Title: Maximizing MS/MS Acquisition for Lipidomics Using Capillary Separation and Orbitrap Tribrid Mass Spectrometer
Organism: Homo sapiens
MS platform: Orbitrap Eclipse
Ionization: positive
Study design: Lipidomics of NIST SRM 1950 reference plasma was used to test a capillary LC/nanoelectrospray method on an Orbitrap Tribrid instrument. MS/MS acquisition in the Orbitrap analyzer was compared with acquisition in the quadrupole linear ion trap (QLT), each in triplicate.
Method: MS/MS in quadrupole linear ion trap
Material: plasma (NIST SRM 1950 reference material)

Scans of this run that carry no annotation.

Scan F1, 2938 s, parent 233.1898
mass: 44.919,56.975,58.938,69.019,70.997,73.975,81.092,87.051,93.109,94.976,99.029,104.984,106.907,109.048,121.051,131.005,134.845,135.150,144.039,144.987,147.088,148.929,159.020,163.140,171.129,172.849,175.184,177.016,177.818,187.101,191.054,203.258,205.060,215.036,217.264,218.048
Height: 130,999,397,212,252,125,298,150,186,309,180,200,239,296,557,151,118,249,115,137,207,169,300,297,174,130,108,536,221,269,228,194,228,236,244,108

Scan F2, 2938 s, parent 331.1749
mass: 55.000,56.925,71.079,72.938,83.088,85.098,88.089,91.071,92.012,95.040,99.025,101.107,108.089,111.060,116.987,121.114,123.075,130.959,139.070,148.918,150.020,174.918,176.887,217.230,219.042,222.940,224.136,226.976,228.986,239.289,254.048,257.132,270.830,271.186,289.040,313.062
Height: 45,181,120,46,81,119,39,119,42,72,999,31,44,32,43,47,86,36,29,66,63,60,63,32,30,28,36,33,63,30,37,35,38,78,32,35

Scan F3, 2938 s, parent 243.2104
mass: 54.933,57.014,69.036,81.006,85.029,92.984,95.060,97.085,98.970,102.119,105.022,106.987,109.117,111.889,113.040,116.996,121.109,123.135,133.032,134.981,143.077,145.046,146.932,149.080,157.006,159.004,161.063,164.985,168.999,169.989,172.892,183.062,197.005,199.068,214.959,227.945
Height: 708,999,288,540,266,256,411,272,288,416,427,233,569,213,695,222,371,484,305,719,297,252,213,393,370,491,460,364,244,195,362,366,262,271,522,248

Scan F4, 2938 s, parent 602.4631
mass: 66.947,68.940,81.055,82.968,92.947,95.106,97.100,102.050,121.107,123.128,124.076,136.029,148.979,149.974,243.023,263.256,265.025,266.166,327.175,356.899,357.254,371.962,380.196,411.320,412.775,413.177,427.680,428.207,441.414,454.544,454.927,456.173,496.886,511.731,538.895,566.951
Height: 75,148,143,171,88,147,126,999,122,146,74,92,89,91,54,86,78,57,75,76,53,88,68,69,242,55,81,48,82,105,120,48,107,53,134,61

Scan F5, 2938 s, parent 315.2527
mass: 54.906,56.947,68.981,70.957,73.089,80.983,82.962,88.057,91.065,92.016,92.999,95.070,97.038,101.068,107.076,109.049,111.047,121.073,122.937,131.101,139.116,148.872,149.887,151.025,159.130,167.079,173.115,185.044,187.097,203.124,225.116,226.120,227.088,229.100,255.135,296.967
Height: 240,426,132,260,60,261,105,112,808,635,211,80,177,67,64,51,190,357,56,96,770,473,162,180,245,48,49,199,109,999,113,310,86,50,113,54

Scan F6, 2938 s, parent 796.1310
mass: 84.937,95.106,103.123,109.124,110.883,125.072,131.986,183.908,184.223,202.083,216.015,400.652,425.736,426.895,427.917,442.174,442.896,469.766,510.737,511.716,526.810,527.382,540.829,545.955,551.851,553.115,553.950,559.055,573.343,584.971,585.767,586.210,614.625,673.635,703.241,754.846
Height: 89,126,790,136,62,89,99,277,114,97,61,63,90,133,235,76,160,278,111,205,323,75,88,62,129,123,999,120,85,190,359,261,67,67,109,79

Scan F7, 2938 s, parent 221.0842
mass: 57.021,73.036,74.965,91.087,92.118,93.106,95.090,107.106,121.116,135.012,139.067,149.004,163.037,177.105,209.021
Height: 44,149,55,133,30,89,34,27,38,29,29,999,40,55,46

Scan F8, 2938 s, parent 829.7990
mass: 81.083,86.087,95.126,121.048,135.071,184.006,225.266,272.328,299.286,522.601,523.232,523.580,570.587,791.082
Height: 58,21,44,31,21,172,54,49,44,26,107,277,999,25

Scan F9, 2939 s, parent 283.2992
mass: 54.978,56.992,88.052,97.122,142.097
Height: 106,30,340,22,999

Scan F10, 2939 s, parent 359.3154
mass: 54.962,57.053,66.954,69.063,70.972,73.108,75.079,81.068,85.091,88.063,91.096,95.104,97.099,98.955,100.000,109.049,111.146,122.988,137.160,140.942,145.135,149.181,173.138,177.126,191.066,193.115,207.208,239.054,239.898,269.112,270.114,285.243,288.778,301.761,341.341,341.763
Height: 91,275,42,88,169,55,35,162,111,51,58,182,111,999,367,115,64,35,47,41,31,34,28,83,53,37,55,28,28,45,146,81,28,28,221,27

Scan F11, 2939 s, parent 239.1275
mass: 54.898,57.004,59.018,66.942,69.011,71.053,72.968,80.963,83.047,89.116,91.053,94.998,97.019,99.063,102.074,104.995,107.066,109.110,119.105,121.092,123.052,133.048,137.019,141.018,149.012,151.062,154.936,161.116,163.130,165.014,169.143,179.027,183.126,211.103,221.080,224.187
Height: 67,381,133,62,164,90,404,134,105,420,543,177,122,53,761,422,55,165,134,82,204,140,94,62,66,68,60,55,113,69,106,74,70,78,999,75

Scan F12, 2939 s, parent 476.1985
mass: 72.975,87.991,102.016,142.058,149.047,149.981,167.111,169.057,202.071,221.134,221.981,223.110,223.947,224.991,225.973,227.092,228.078,238.918,239.279,240.032,241.104,242.098,296.180,297.069,298.195,298.819,299.865,300.231,300.997,301.782,346.380,355.921,370.928,371.281,372.166,461.911
Height: 158,697,173,999,297,155,378,213,206,156,171,392,140,462,358,294,288,198,215,357,282,325,304,234,385,169,130,222,305,434,139,172,180,200,494,130

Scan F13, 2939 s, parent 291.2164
mass: 55.063,58.922,67.055,70.906,81.067,82.895,84.932,89.037,95.064,99.051,104.945,107.142,109.021,111.113,121.061,122.848,133.029,134.880,137.152,149.000,161.170,179.080,195.220,197.029,201.259,207.155,212.831,213.221,215.115,221.038,225.244,231.142,245.282,245.788,255.145,273.142
Height: 53,172,40,107,70,50,34,43,81,45,154,55,36,46,999,73,60,50,70,85,52,170,35,477,52,32,40,59,48,33,33,104,44,32,76,74

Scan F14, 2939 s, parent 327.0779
mass: 56.893,58.957,68.974,71.015,73.027,91.129,99.053,111.048,152.076,153.046,221.033,221.766,225.025,226.994,233.167,233.944,239.022,240.045,240.984,242.947,244.128,309.766
Height: 81,29,20,50,75,41,169,45,22,54,683,21,335,83,46,84,999,21,22,24,24,21

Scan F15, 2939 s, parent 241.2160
mass: 54.935,56.995,59.073,68.947,71.085,73.001,79.031,80.987,82.963,85.120,90.872,91.902,93.021,95.041,99.977,102.051,104.983,106.941,108.996,111.105,113.024,113.851,123.076,135.092,142.053,149.124,154.850,157.042,158.976,181.147,184.969,199.122,205.024,213.003,222.790,223.134
Height: 412,999,102,631,206,89,122,261,417,209,126,84,137,374,191,646,364,195,440,165,96,129,175,326,106,100,105,105,219,137,196,321,121,329,85,373

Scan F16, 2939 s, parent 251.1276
mass: 56.940,58.923,68.940,76.967,81.106,94.954,97.097,98.978,105.052,107.065,109.118,117.086,120.001,120.954,135.102,148.997,153.031,163.037,177.072,191.205,205.060,209.065,233.088
Height: 157,999,22,26,25,84,26,260,38,31,28,30,67,25,29,279,57,38,25,25,21,31,84

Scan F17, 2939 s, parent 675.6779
mass: 109.133,135.018,137.151,147.097,161.026,175.162,184.107,203.241,205.171,219.173,233.195,243.166,259.198,287.272,355.754,369.402,370.675,383.964,397.755,398.701,399.217,399.880,424.718,425.854,440.454,440.911,466.961,467.680,468.058,482.793,509.936,524.695,525.036,525.365,551.983,584.069
Height: 61,54,38,109,80,66,272,41,45,49,42,49,53,66,186,999,88,253,46,103,45,120,46,392,88,83,56,319,90,179,455,134,115,63,736,82

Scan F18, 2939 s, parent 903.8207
mass: 80.955,85.060,95.121,110.980,121.061,184.081,265.230,266.141,340.413,471.149,577.296,577.757,601.450,602.485,603.520,604.571,605.058,605.454,606.504,629.460,818.607,858.006
Height: 28,38,53,31,53,50,76,23,21,21,22,27,53,76,344,999,28,37,107,24,23,25

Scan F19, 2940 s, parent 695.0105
mass: 73.013,91.073,149.006,166.962,221.107,224.946,226.854,239.082,280.881,283.106,284.842,295.084,298.930,313.027,355.888,358.829,369.186,387.388,387.819,428.831,429.494,429.861,444.824,471.843,485.678,485.997,513.752,514.099,526.930,529.034,546.080,555.018,555.891,556.595,587.843,634.149
Height: 93,49,208,270,497,712,120,999,118,37,71,706,623,154,31,59,324,45,52,105,47,45,53,109,72,31,115,57,51,108,35,35,525,34,92,57

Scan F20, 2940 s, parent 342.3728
mass: 54.932,56.986,59.003,69.016,70.045,70.986,73.029,73.874,83.056,84.988,90.981,96.928,98.064,99.025,100.119,101.013,102.097,107.085,109.075,110.948,124.129,130.986,154.085,162.082,190.226,191.192,205.188,251.173,254.004,279.310,286.257,299.985,307.122,323.669,324.210,325.180
Height: 107,999,57,108,157,416,348,81,211,431,283,104,68,908,322,74,251,71,80,119,64,57,92,60,56,82,59,53,90,77,101,55,91,86,129,53

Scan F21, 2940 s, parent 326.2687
mass: 57.007,58.991,71.042,74.005,80.978,85.054,86.024,86.955,88.092,89.020,94.998,102.036,117.056,121.041,142.089,165.070,183.044,224.256,241.969,266.053,281.231,284.114,298.150,308.130
Height: 110,352,67,28,21,32,21,24,123,45,27,23,63,84,24,58,76,25,999,65,30,75,20,46

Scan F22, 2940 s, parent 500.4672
mass: 58.998,59.907,74.081,74.977,81.013,102.110,123.038,158.826,159.202,193.204,202.793,224.903,240.821,264.987,274.289,284.048,284.886,321.316,340.973,341.320,351.105,357.289,359.850,360.975,374.817,389.745,396.324,409.197,413.212,430.218,443.004,459.940,482.847,485.114,492.583,496.362
Height: 44,72,999,125,27,312,156,98,53,117,56,44,35,93,28,45,151,29,83,60,45,60,52,44,58,46,41,58,46,37,49,30,65,44,110,42

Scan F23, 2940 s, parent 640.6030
mass: 71.942,88.095,96.951,102.078,133.066,170.147,181.144,258.780,270.118,300.926,313.355,341.351,347.430,367.264,369.332,369.700,397.713,403.033,447.219,458.485,471.568,479.937,489.815,513.822,521.680,528.268,539.619,555.201,558.944,588.443,598.410,605.549,622.706,623.308,623.917,624.325
Height: 60,232,75,60,197,121,99,70,63,82,109,110,60,100,999,96,119,107,63,70,59,66,124,58,61,108,67,98,137,156,143,239,80,87,76,59

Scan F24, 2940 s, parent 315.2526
mass: 54.939,69.029,69.960,74.104,81.105,83.051,87.935,91.015,92.005,93.024,99.035,99.959,102.078,110.949,121.140,122.070,123.030,127.139,139.078,154.064,160.160,184.931,186.174,187.059,187.890,203.102,204.217,215.125,216.024,221.164,227.016,242.155,255.912,257.207,262.935,299.141
Height: 667,171,118,171,289,234,119,215,286,254,147,124,999,202,516,456,405,170,859,172,130,158,227,116,208,381,155,166,982,214,529,149,122,304,150,203

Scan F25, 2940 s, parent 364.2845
mass: 56.996,59.988,88.094,88.921,97.903,99.069,102.118,103.081,135.106,137.983,148.927,150.018,150.858,192.000,215.171,223.108,231.171,252.009,257.985,272.229,286.896,307.005,308.105,329.172
Height: 109,27,999,20,27,27,573,115,22,22,266,75,41,20,22,39,24,31,27,24,20,24,37,38

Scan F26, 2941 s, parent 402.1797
mass: 72.954,91.020,91.998,98.970,99.938,102.027,129.021,138.986,149.000,150.027,156.932,167.013,168.086,171.147,185.075,217.107,221.068,222.023,223.241,225.016,226.065,227.090,228.173,239.054,240.046,259.195,272.946,282.041,287.171,295.156,296.091,299.002,300.031,313.092,314.053,385.074
Height: 194,146,51,999,307,44,118,32,243,145,99,140,115,407,171,31,379,607,60,716,987,62,90,471,669,66,37,63,37,208,977,63,482,59,251,42

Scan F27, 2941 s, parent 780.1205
mass: 86.045,102.089,146.882,184.012,225.156,382.667,398.921,424.684,428.739,466.909,472.942,486.771,508.842,513.668,523.957,524.757,537.715,545.737,547.084,550.620,550.936,551.412,555.908,575.405,575.882,582.739,583.152,586.737,587.217,590.476,597.507,597.861,620.985,650.244,721.559,752.170
Height: 106,279,182,999,56,54,57,84,83,463,116,84,272,80,244,87,62,68,100,132,898,222,165,261,81,134,312,115,81,55,329,215,68,58,328,149

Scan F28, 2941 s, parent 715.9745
mass: 121.027,356.779,382.887,384.811,396.777,398.803,399.670,400.823,425.739,426.791,430.724,441.155,441.695,467.873,468.928,477.847,482.905,483.803,484.979,493.764,510.674,511.067,514.785,521.914,522.350,526.981,536.785,542.885,549.847,563.775,564.833,578.763,579.129,591.849,592.277,606.023
Height: 86,345,77,999,103,171,322,143,127,673,88,100,307,86,628,100,87,497,82,98,536,504,547,150,87,99,135,378,92,294,215,308,321,99,117,268

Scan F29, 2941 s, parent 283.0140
mass: 55.009,88.044,142.095
Height: 104,353,999

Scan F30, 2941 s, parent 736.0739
mass: 74.102,74.887,88.120,102.110,103.066,183.833,272.241,321.056,399.774,419.156,426.732,427.340,435.325,451.909,466.980,467.522,467.830,468.686,481.853,483.584,509.819,510.876,524.825,535.115,550.968,551.911,552.371,557.380,583.907,591.061,616.295,618.837,621.188,658.097,672.530,694.185
Height: 177,28,175,999,38,24,30,24,29,31,44,32,42,50,31,41,48,46,36,33,146,70,44,26,38,167,96,24,77,33,36,27,29,61,27,30

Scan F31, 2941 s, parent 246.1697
mass: 55.016,56.904,68.998,72.895,81.077,82.936,87.878,96.946,99.080,99.957,109.108,111.016,115.067,118.903,125.111,128.166,128.981,132.114,133.119,141.133,144.054,147.126,149.085,149.979,157.973,159.957,162.063,168.085,168.944,184.042,199.960,211.071,213.961,218.016,228.053,236.163
Height: 203,94,637,39,51,135,34,104,46,50,79,122,999,59,62,35,34,92,80,44,72,62,29,43,42,66,95,43,39,77,29,65,42,67,93,29

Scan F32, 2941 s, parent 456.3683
mass: 56.899,58.926,74.056,85.029,95.089,102.086,103.068,122.938,129.075,148.965,166.119,202.201,214.942,231.131,232.077,240.927,256.099,278.310,295.299,306.106,355.940,356.744,357.068,379.414,383.155,414.367,438.143
Height: 30,28,165,74,28,999,26,36,26,41,28,28,29,65,26,40,21,29,28,42,42,47,35,22,28,63,33

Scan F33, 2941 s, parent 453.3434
mass: 56.924,66.922,69.090,83.064,84.023,89.983,95.105,99.960,102.112,121.001,122.928,139.091,157.105,175.097,193.122,196.962,209.173,210.082,211.947,226.287,309.297,322.870,335.213,336.166,355.789,358.088,378.880,379.233,389.815,393.338,407.381,409.094,417.269,434.903,435.311,436.456
Height: 43,33,50,72,35,61,58,119,559,52,46,41,44,46,46,34,284,210,32,42,39,81,35,52,101,58,31,38,31,35,93,51,34,45,999,37

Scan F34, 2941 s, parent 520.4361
mass: 59.944,84.983,86.081,88.097,88.997,90.903,102.118,104.124,124.146,133.057,149.170,158.955,183.985,200.254,209.267,222.130,239.198,252.292,298.922,301.814,345.798,359.751,383.300,424.938,460.203,478.970,502.508
Height: 35,44,34,185,45,26,999,329,22,52,79,50,521,35,25,52,22,26,44,21,48,30,32,24,21,35,113

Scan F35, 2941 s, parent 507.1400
mass: 89.019,102.099,113.114,123.000,124.023,145.008,165.194,186.114,229.768,252.002,258.104,271.160,295.117,327.012,353.325,353.722,354.131,367.203,378.265,381.812,385.674,395.705,398.079,411.854,412.350,422.226,423.686,424.037,464.728,465.716,473.406,479.800,480.165,481.973,490.371,493.598
Height: 48,155,76,715,61,50,57,36,55,46,41,39,41,44,183,308,95,60,36,999,42,72,37,56,194,36,357,112,47,65,76,148,49,65,66,47

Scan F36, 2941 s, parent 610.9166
mass: 73.084,148.958,166.996,221.074,222.258,225.181,239.223,240.178,284.930,286.213,298.807,299.183,300.084,355.117,356.064,357.023,384.427,384.751,393.926,400.695,402.946,416.121,420.700,426.841,441.973,468.957,474.208,483.784,496.662,510.773,511.196,514.690,515.828,542.882,544.431,568.838
Height: 126,107,113,141,58,50,121,85,141,221,97,109,151,750,999,150,58,85,53,53,62,187,54,196,51,104,66,75,71,68,66,98,62,155,62,70

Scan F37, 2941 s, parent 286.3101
mass: 42.974,57.018,58.027,66.917,70.946,83.094,83.917,85.022,89.043,94.967,96.017,97.046,99.095,111.016,130.944,133.177,142.077,143.860,145.072,158.935,162.929,172.878,181.851,198.199,200.030,201.118,202.113,204.905,213.105,216.131,219.091,230.209,241.162,243.909,251.047,269.052
Height: 54,999,74,57,235,114,85,298,59,89,137,123,186,209,67,59,109,81,78,65,84,55,68,57,65,105,83,98,96,78,59,104,83,185,64,97

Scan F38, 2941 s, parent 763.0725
mass: 185.005,217.257,286.044,286.355,302.087,306.791,359.810,366.773,373.055,379.883,382.933,401.275,409.139,455.670,456.874,468.774,481.702,483.118,487.019,498.057,510.807,525.156,526.756,527.733,552.204,559.900,590.131,592.842,619.395,619.793,649.049,653.127,678.273,699.894,703.370,747.761
Height: 459,958,898,841,404,384,652,616,400,354,374,372,382,443,410,526,576,458,412,455,877,525,531,639,347,616,462,422,999,525,600,386,724,386,446,612

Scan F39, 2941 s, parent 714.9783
mass: 121.028,200.997,382.869,383.761,398.922,399.823,425.850,440.243,440.682,443.788,453.740,466.718,467.716,478.802,482.892,483.738,494.818,509.905,510.230,513.830,515.076,520.636,525.768,535.839,537.009,540.838,541.956,548.694,562.941,563.751,577.710,578.015,581.776,590.935,605.009,692.766
Height: 480,112,104,865,168,153,999,99,397,111,122,144,474,309,495,168,216,573,372,439,112,115,103,138,110,122,167,112,357,185,286,442,178,260,783,149

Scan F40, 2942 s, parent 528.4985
mass: 85.006,89.013,102.094,103.041,104.058,184.036,225.267,401.966,476.385,511.141,511.528,512.372
Height: 31,22,999,245,384,362,24,20,29,32,65,22
